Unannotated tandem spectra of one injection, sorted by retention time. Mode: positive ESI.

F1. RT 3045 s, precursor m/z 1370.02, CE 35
mz	Abundance
558.928	11.9
817.789	16.1
1034.051	100.0
1051.726	13.6
1145.525	8.5
1326.706	21.3
1335.919	56.8
1339.536	11.9
1341.778	41.3
1351.572	70.4
1352.848	32.3

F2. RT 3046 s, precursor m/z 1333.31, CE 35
mz	Abundance
631.615	31.2
663.405	28.9
729.522	100.0
851.326	9.4
944.515	37.7
979.586	11.5
1025.522	62.5
1071.509	46.3
1098.952	18.1
1297.220	19.0
1298.847	70.8
1317.083	6.6

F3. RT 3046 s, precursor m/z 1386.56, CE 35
mz	Abundance
834.357	50.0
865.667	44.9
896.168	23.4
1111.597	29.7
1177.830	15.9
1229.068	75.5
1317.780	80.7
1320.852	24.9
1339.683	15.6
1352.096	83.2
1358.285	12.5
1369.638	100.0

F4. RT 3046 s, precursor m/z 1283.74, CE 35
mz	Abundance
523.414	15.8
669.591	52.0
739.523	29.3
742.294	24.9
808.549	25.7
907.197	17.9
1010.665	39.4
1053.794	26.9
1194.568	100.0
1211.803	23.6
1223.711	42.5
1257.967	47.3
1265.421	78.7
1270.957	39.2

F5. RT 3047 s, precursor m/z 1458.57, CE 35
mz	Abundance
568.163	35.2
698.661	21.6
907.224	72.2
1377.394	100.0
1440.293	11.7
1441.740	57.7

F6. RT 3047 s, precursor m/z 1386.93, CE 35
mz	Abundance
730.152	33.0
889.484	15.8
1019.685	31.5
1150.171	40.0
1190.522	21.5
1255.134	75.4
1311.784	44.0
1350.433	96.5
1351.606	100.0

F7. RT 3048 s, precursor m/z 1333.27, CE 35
mz	Abundance
574.831	51.0
636.004	51.9
637.394	48.6
980.438	100.0
982.694	79.4
1265.749	16.1
1304.884	13.8
1305.970	62.9
1311.205	38.7
1314.771	30.0
1315.403	89.0
1316.916	18.3

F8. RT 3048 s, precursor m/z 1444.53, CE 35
mz	Abundance
1000.528	29.0
1270.632	27.3
1331.674	42.0
1332.501	27.5
1383.533	25.6
1412.501	100.0
1417.261	67.7
1427.570	22.0

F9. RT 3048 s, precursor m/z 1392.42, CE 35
mz	Abundance
506.183	15.1
602.627	20.1
634.902	16.1
805.451	18.8
887.928	20.1
922.302	20.1
947.948	17.7
1038.635	51.9
1039.527	27.1
1147.482	57.3
1192.734	20.1
1304.992	27.2
1324.606	21.8
1371.160	100.0

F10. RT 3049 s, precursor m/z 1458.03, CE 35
mz	Abundance
414.358	18.5
464.062	11.3
737.568	34.6
1046.940	30.6
1397.722	26.6
1413.926	100.0
1429.900	23.7

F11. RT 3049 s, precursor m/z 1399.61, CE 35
mz	Abundance
665.645	100.0
751.284	92.7
1351.166	14.8

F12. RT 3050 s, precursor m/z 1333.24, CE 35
mz	Abundance
728.782	14.1
813.411	14.9
927.358	18.1
1039.228	100.0
1288.783	10.7
1304.712	7.5
1309.292	20.8
1314.781	7.5
1315.636	24.5

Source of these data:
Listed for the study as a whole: food metagenome, blank sample
Mass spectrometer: LTQ-FT (Thermo Fisher Scientific)
Run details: organism: food metagenome; food: Bread
Data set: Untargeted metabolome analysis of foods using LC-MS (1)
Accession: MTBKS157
